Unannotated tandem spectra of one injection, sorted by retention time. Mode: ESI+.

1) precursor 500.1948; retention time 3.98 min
Peak m/z: 166.0881 341.1562 160.0504 160.0786 217.0638 367.2567 461.2330 375.3473 120.0817 343.9547 91.0540 312.2599 389.9084 330.1574
RA: 100.0 95.8 69.3 51.7 46.2 36.1 35.7 32.3 29.8 29.8 29.4 28.6 26.0 25.6

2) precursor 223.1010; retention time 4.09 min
Peak m/z: 149.0240 145.0999 157.0141 200.9722 206.9988
RA: 100.0 19.3 18.3 17.1 10.2

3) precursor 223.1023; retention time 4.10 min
Peak m/z: 149.0224 201.0686 150.0294 187.8858 187.1572
RA: 100.0 25.4 14.5 9.2 5.5

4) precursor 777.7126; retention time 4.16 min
Peak m/z: 731.6887 732.6942 281.1366 232.9482 399.7396 602.0024 335.9587 323.9713 350.4165 693.9879 616.3030 679.9871 352.8938 352.0388
RA: 100.0 23.1 21.8 21.5 21.5 19.6 18.0 16.8 16.1 15.5 14.6 13.9 9.8 7.6

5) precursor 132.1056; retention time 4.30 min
Peak m/z: 86.0971 132.1032 113.9645 87.1055
RA: 100.0 73.3 42.7 17.6

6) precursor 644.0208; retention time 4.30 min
Peak m/z: 309.1189 175.0659 600.0261 129.1062 160.0485 172.0427 250.1988 469.0864 418.9375 202.0279 265.1308 484.1900 176.0741 589.0550
RA: 100.0 47.6 25.5 22.7 21.9 20.9 19.3 19.3 17.8 16.0 15.0 15.0 14.5 13.7

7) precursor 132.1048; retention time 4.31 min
Peak m/z: 132.1037 86.0982 114.9550 113.9701
RA: 100.0 25.1 16.6 12.3

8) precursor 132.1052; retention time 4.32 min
Peak m/z: 132.1038 113.9683 86.0981 127.9770
RA: 100.0 18.9 11.4 9.7

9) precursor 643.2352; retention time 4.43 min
Peak m/z: 309.1258 174.0504 325.7766 305.7859 310.1247 528.8627 484.1865 486.2122 373.1454 425.0053 497.0409 185.1715 159.0723 318.1003
RA: 100.0 49.6 25.8 22.1 21.6 20.4 20.2 19.6 18.5 17.4 16.2 15.7 15.4 14.6

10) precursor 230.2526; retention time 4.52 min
Peak m/z: 210.9234 95.0517 174.9030
RA: 100.0 98.0 59.2

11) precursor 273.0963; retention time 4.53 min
Peak m/z: 273.0949 255.0739 202.0857 249.9654 258.1432 216.1246 256.0874 177.0051 246.1902 132.0126
RA: 100.0 18.3 8.2 8.0 6.8 6.1 5.9 4.3 4.0 3.9

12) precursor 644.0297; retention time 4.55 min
Peak m/z: 557.7085 642.3329 309.1326 549.3817 642.3825 499.1253 568.8367 552.2969 253.0647 542.3105 322.1196 420.1596 590.7737 515.9762
RA: 100.0 77.6 76.9 70.9 67.9 59.7 57.5 52.3 47.0 47.0 46.3 44.8 38.8 38.1

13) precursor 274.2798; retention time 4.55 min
Peak m/z: 149.6742
RA: 100.0

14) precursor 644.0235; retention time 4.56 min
Peak m/z: 607.4442 136.0816 508.0963 328.8056 465.0381 453.2537 189.0416 637.9595 111.8585 309.1234 432.1440 544.2587 309.8828 379.7856
RA: 100.0 85.9 74.6 72.8 69.3 61.4 49.1 47.4 44.7 43.9 43.0 35.1 25.4 15.8

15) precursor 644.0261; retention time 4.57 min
Peak m/z: 619.2953 286.8164 314.1507 600.7180 627.3121 309.1609 430.0682 475.8575 104.0757 559.7834 296.8235 489.9737 421.0739 343.0934
RA: 100.0 95.3 81.3 80.4 80.4 79.4 72.0 69.2 64.5 63.5 60.7 57.9 56.1 55.1

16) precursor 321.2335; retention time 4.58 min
Peak m/z: 171.1400 133.0824 288.0254 162.9127 234.8966 136.0371 245.9653 246.0661 107.0731 276.1308 172.1574 179.0689 275.1516 280.0233
RA: 100.0 13.2 12.4 11.5 11.2 11.0 10.8 10.3 9.9 9.4 9.2 8.9 7.2 6.5

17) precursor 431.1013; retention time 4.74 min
Peak m/z: 431.1022 274.0966 414.3036 181.0650 273.0930 258.0999 415.2959 257.0933 275.1040 275.0525 339.2718 182.0691 340.2771 228.1848
RA: 100.0 57.2 57.2 44.0 41.3 41.1 40.0 26.2 25.8 23.8 19.6 19.2 19.2 17.9

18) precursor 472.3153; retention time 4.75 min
Peak m/z: 331.9411 178.0598 272.1537 407.0586 450.9890 401.0038 271.0571 470.1804 321.8975
RA: 100.0 90.7 88.0 85.4 84.0 78.7 74.7 61.3 44.0

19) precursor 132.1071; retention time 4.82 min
Peak m/z: 86.0991 90.5101 86.2199 90.3206
RA: 100.0 87.3 40.8 17.5

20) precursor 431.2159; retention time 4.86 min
Peak m/z: 297.1366 133.0659 299.1343 129.0555 147.0719 279.1143 349.1184 196.0742 285.8407 298.1349 415.2365 117.9608 414.9602 159.0998
RA: 100.0 73.8 23.9 19.3 17.5 17.5 16.5 15.9 15.5 13.3 12.3 11.9 11.5 10.7

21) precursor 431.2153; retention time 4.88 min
Peak m/z: 133.0637 298.1457 297.1415 357.2930 423.9302 202.9414 153.0014 279.1213 415.2040 133.0380 324.9455 370.0470 347.3108 158.8907
RA: 100.0 47.6 41.7 35.0 35.0 32.7 31.9 29.5 25.2 24.8 22.4 20.9 16.1 15.7

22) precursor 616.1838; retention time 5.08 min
Peak m/z: 557.1726 498.1492 614.1582 437.2047 499.1593 571.1642 513.1461 505.1121 248.0399 573.1494 559.1588 202.0959 250.8820 279.1226
RA: 100.0 88.1 81.5 80.8 77.3 54.9 49.3 39.2 36.4 33.6 33.2 32.5 31.5 30.8

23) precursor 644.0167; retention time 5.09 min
Peak m/z: 644.0132 437.1939 434.6795 282.9220 434.1790 257.0353 429.1139 165.2165 547.1410 435.1913 290.0836 438.1893 265.0202 489.1937
RA: 100.0 57.1 49.3 32.6 30.3 27.2 24.8 23.8 21.8 20.4 19.4 18.7 17.7 17.7

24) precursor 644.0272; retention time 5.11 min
Peak m/z: 471.0571 600.9966 321.2123 571.1583 563.0128 567.8673 435.1035 601.8473 569.9222 641.4250 582.0063 445.8847 619.1720 404.7432
RA: 100.0 94.2 91.2 83.5 81.5 69.9 67.0 66.0 62.1 61.1 55.3 48.5 44.7 37.8

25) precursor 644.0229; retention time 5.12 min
Peak m/z: 500.3112 470.7103 611.7900 521.1589 155.0815 382.0028 553.0923 301.9320 591.8698 600.3761 321.1794 631.1762 561.7981 209.1264
RA: 100.0 87.6 81.5 74.2 70.1 68.0 68.0 62.9 59.8 59.8 49.5 49.5 46.4 45.4

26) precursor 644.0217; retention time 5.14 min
Peak m/z: 395.8081 641.2904 642.3182 604.1891 599.2443 136.0720 546.2244 438.3013 567.2935 452.4333 485.8315 403.7037 537.9634 512.8815
RA: 100.0 81.8 79.8 75.8 71.7 70.7 67.7 60.6 60.6 59.6 47.5 46.5 41.4 39.4

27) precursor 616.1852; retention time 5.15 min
Peak m/z: 614.1575 572.1479 557.1694 498.1524 573.1399 528.1440 527.1516 361.8212 463.0083 599.1570 558.1729 504.9141 374.0399 595.9102
RA: 100.0 44.4 40.6 29.8 27.2 26.7 24.3 24.1 22.1 22.1 21.4 21.2 21.0 20.5

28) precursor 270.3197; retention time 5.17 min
Peak m/z: 253.9706 153.1337 188.8868 229.9930 235.8334 252.9745 111.1209 253.2050 238.2384
RA: 100.0 99.1 73.6 73.6 50.0 47.3 45.5 42.7 11.8

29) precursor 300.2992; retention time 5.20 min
Peak m/z: 282.2812 283.2849 252.2695 189.0570 108.0950 263.2141 258.0950 211.2084 160.9128 266.2498 263.0436 255.1375 265.2147
RA: 100.0 30.0 20.4 11.6 10.7 10.5 8.9 8.2 7.9 7.0 6.0 5.7 5.0

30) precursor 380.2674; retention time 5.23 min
Peak m/z: 264.2664 265.2700 281.0471 362.2487 368.1160 324.7619 219.1355 341.1365 376.9966 357.0757 251.1286 282.2697 375.1806 302.1374
RA: 100.0 17.5 11.0 10.9 9.2 7.9 7.5 7.5 7.1 6.7 6.6 6.3 5.5 5.1

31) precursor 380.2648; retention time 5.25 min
Peak m/z: 264.2708 265.2717 263.1517 247.2408 320.0176 231.9521 312.9462 260.1709 266.2732 362.2408 324.1349
RA: 100.0 23.7 21.5 17.7 15.7 15.1 14.1 11.8 11.8 9.6 3.6

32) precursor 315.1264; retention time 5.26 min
Peak m/z: 149.0609 150.0663 106.0379 277.2314 105.0364 231.8938 280.2653
RA: 100.0 17.0 11.1 10.6 9.3 8.6 7.3

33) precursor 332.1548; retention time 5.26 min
Peak m/z: 149.0628 143.0927 175.9079 150.0611 330.0643 194.1244 295.2049 260.8537
RA: 100.0 24.9 19.0 18.8 18.1 13.0 13.0 2.7

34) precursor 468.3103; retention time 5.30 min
Peak m/z: 184.0794 142.9504 143.0911 466.3766 417.2852 295.1982 449.2530 450.2970 409.3915 416.2791 285.2392 436.2518 400.7910 415.2930
RA: 100.0 35.7 31.4 30.0 29.6 28.9 22.0 21.7 21.3 19.5 18.8 18.4 18.1 17.3

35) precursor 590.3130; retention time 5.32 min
Peak m/z: 492.3431 510.3545 511.3657 507.5114 121.0690 508.1494 153.0607 431.2473 255.2357 372.9691 549.0165 448.9629 425.1899 455.0188
RA: 100.0 77.1 44.6 38.3 36.5 36.5 35.6 34.2 31.5 31.5 30.6 30.2 29.7 28.8

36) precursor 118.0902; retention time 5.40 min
Peak m/z: 118.0876 100.0294
RA: 100.0 20.6

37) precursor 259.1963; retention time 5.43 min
Peak m/z: 129.0560 147.0671 111.0464 101.0607 113.1356 130.0611 259.1939 241.2067 232.8365 241.1837 198.9451 83.0502 198.1953 100.9593
RA: 100.0 66.4 29.2 24.3 7.4 7.3 6.0 3.0 2.7 2.6 2.5 2.2 2.2 2.0

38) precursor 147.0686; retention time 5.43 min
Peak m/z: 129.0569 101.0610 147.0687 130.0508 131.0245 111.0485 104.0484 111.0339
RA: 100.0 32.6 21.3 18.3 15.5 11.7 10.8 4.4

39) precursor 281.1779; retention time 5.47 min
Peak m/z: 153.1263 279.1703 259.8844 174.9077 265.1457 262.0842 242.0106 183.1424 223.0981
RA: 100.0 86.5 65.2 60.1 49.1 44.9 35.6 27.1 23.7

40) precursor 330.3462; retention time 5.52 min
Peak m/z: 176.9517 311.1406 313.2115 215.1009 313.3324
RA: 100.0 70.0 50.0 24.0 12.0

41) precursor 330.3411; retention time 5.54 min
Peak m/z: 330.3387 155.1099 131.0929 209.0021 254.8713 88.0744 276.1122 276.1455
RA: 100.0 19.2 14.7 13.7 10.9 9.5 6.2 2.7

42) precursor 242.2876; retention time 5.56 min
Peak m/z: 242.2847 177.9794
RA: 100.0 2.4

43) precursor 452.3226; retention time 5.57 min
Peak m/z: 104.1096 240.1125 86.0991 166.0925 203.2022 137.0913 331.2310 166.0596 328.2742 427.7803 310.0384 437.2115 299.9917 276.1381
RA: 100.0 39.3 38.5 25.4 24.9 22.8 22.2 18.0 16.9 16.3 14.5 13.9 13.6 5.0

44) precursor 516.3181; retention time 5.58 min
Peak m/z: 457.2332 458.2368 104.1120 184.0816 311.2632 424.9754 253.9659 256.9497 361.0217 347.3405 413.2091 179.0799 514.2396 459.2432
RA: 100.0 32.2 25.7 23.6 20.9 18.7 17.9 17.9 17.9 17.6 16.8 16.3 15.4 15.2

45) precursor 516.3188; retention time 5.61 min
Peak m/z: 457.2319 184.0805 104.1075 228.9346 276.1541 311.0316 243.8179 307.0747 362.2100 513.1629 484.6789 96.1252
RA: 100.0 57.1 45.3 40.9 40.4 36.9 35.5 34.5 23.2 16.8 9.4 8.9

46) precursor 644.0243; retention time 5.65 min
Peak m/z: 601.9096 530.8847 432.2918 485.9106 300.9460 503.2103 427.1456 168.1387 431.8471 558.9725 558.6153 623.7101 518.3067 417.0483
RA: 100.0 95.6 85.9 82.6 75.0 73.9 68.5 67.4 56.5 56.5 41.3 39.1 34.8 20.7

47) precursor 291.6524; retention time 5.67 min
Peak m/z: 125.0010 240.0995 270.1538 234.0962 218.0588 290.0276
RA: 100.0 94.0 86.6 65.7 50.7 49.2

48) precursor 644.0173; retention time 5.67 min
Peak m/z: 644.0200 598.2680 340.8397 483.3222 366.0876 454.2859 482.3123 518.2886 530.7476 403.0666 481.1071 368.1967 341.1561 468.2930
RA: 100.0 22.7 19.0 17.7 17.2 17.0 16.1 16.1 15.8 15.4 15.4 14.5 14.2 14.2

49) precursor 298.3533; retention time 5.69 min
Peak m/z: 263.2374 149.1380 227.0111 195.1190 235.2079 236.8836 280.2314 281.8461 135.1121
RA: 100.0 84.5 80.6 68.0 64.1 63.1 63.1 60.2 49.5

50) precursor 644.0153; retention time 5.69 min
Peak m/z: 644.0114 564.3226 420.5147 504.3036 592.7332 260.1183 337.2047 187.1173 597.4819 628.3662 564.4122 569.4803 504.2205 611.0560
RA: 100.0 18.2 17.3 16.3 15.8 14.5 14.5 11.7 11.7 10.2 9.8 9.8 8.8 8.4

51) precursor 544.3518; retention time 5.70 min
Peak m/z: 184.0744 104.1051 185.0835 292.8631 166.0555 164.0407 297.8167 314.0327 297.9695 498.5051 124.9989 542.3741 223.1305 277.9106
RA: 100.0 17.0 12.9 10.9 9.3 8.5 8.5 7.4 7.3 6.9 6.0 5.6 5.0 4.5

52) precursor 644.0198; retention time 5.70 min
Peak m/z: 472.7537 507.2108 394.2398 625.7974 409.2596 491.9818 498.0976 312.9972 599.2656 641.4984 457.3771 483.2139 504.2984 598.2607
RA: 100.0 69.8 65.1 65.1 62.2 61.3 61.3 60.4 54.7 53.8 50.0 49.0 49.0 44.3

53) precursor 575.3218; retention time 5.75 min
Peak m/z: 572.8051 184.0752 104.1081 573.2965 545.3449 231.0652 417.1891 550.3302 387.2843 104.0599 524.2230 239.0435 415.1655 229.0146
RA: 100.0 70.7 66.9 44.2 40.1 29.7 29.7 29.0 28.4 27.8 26.8 26.5 25.6 25.2

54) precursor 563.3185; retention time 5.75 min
Peak m/z: 507.2490 563.3102 104.1103 544.3340 146.9840 508.2530 367.1924 343.1950 526.3433 463.2137 552.2729 561.8049 479.1783 527.3367
RA: 100.0 48.7 40.6 14.6 13.5 12.7 10.1 10.0 9.6 8.0 7.9 7.7 7.3 7.0

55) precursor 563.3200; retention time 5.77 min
Peak m/z: 104.1075 507.2490 184.0722 563.3231 166.0659 463.1721 323.0978 274.9663 561.3099 313.9810 343.1965 300.0270 146.9780 246.1207
RA: 100.0 85.3 36.2 30.8 29.7 25.3 24.3 24.0 24.0 21.8 20.7 19.9 19.6 18.0

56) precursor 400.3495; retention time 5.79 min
Peak m/z: 341.2652 233.0598 190.9758 85.0272 292.9777 274.0742 227.9244 393.9803 380.3469 384.1763 154.9629 226.9518 377.9844 346.8741
RA: 100.0 81.6 80.9 59.9 56.6 52.6 49.3 48.7 47.4 46.7 44.7 44.7 44.1 42.8

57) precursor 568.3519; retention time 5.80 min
Peak m/z: 184.0733 105.1172 185.0739 566.3180 208.0800 453.0302 372.8248 461.1094 404.9909 347.1464 481.2379 553.3416 550.3261 555.4028
RA: 100.0 4.8 4.7 4.1 3.7 3.7 3.2 3.1 3.1 3.0 3.0 2.9 2.8 2.7

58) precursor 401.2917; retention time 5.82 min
Peak m/z: 401.2959 111.1210 283.0737 185.0071 244.0945 167.0242 346.1525 132.0485 343.1207 387.0100 383.4226 351.1050
RA: 100.0 29.9 26.7 26.2 21.1 14.7 14.0 12.7 12.7 12.5 6.6 3.2

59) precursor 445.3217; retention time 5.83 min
Peak m/z: 445.3188 289.9442 443.1969 395.7204 276.9800 380.0415 401.1664 395.0377 242.9316 289.8983
RA: 100.0 16.7 15.8 15.1 13.0 12.8 10.2 9.8 8.8 5.6

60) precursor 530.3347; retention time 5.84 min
Peak m/z: 471.2400 104.1079 420.2795 178.9789 180.9472 527.8210 527.7353 266.0517 472.2548 387.2846 325.8077 471.2908 217.1109 310.7986
RA: 100.0 64.2 39.5 38.6 36.8 32.6 32.1 30.2 30.2 29.8 29.3 29.3 26.0 25.1

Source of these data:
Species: Homo sapiens
Mass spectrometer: maXis
Preparation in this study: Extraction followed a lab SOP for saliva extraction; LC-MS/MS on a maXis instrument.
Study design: Cultures of human cells and their media were analysed by LC-MS on a maXis instrument.
Material: cell culture
Method: maXis
Title: Human cell cultures
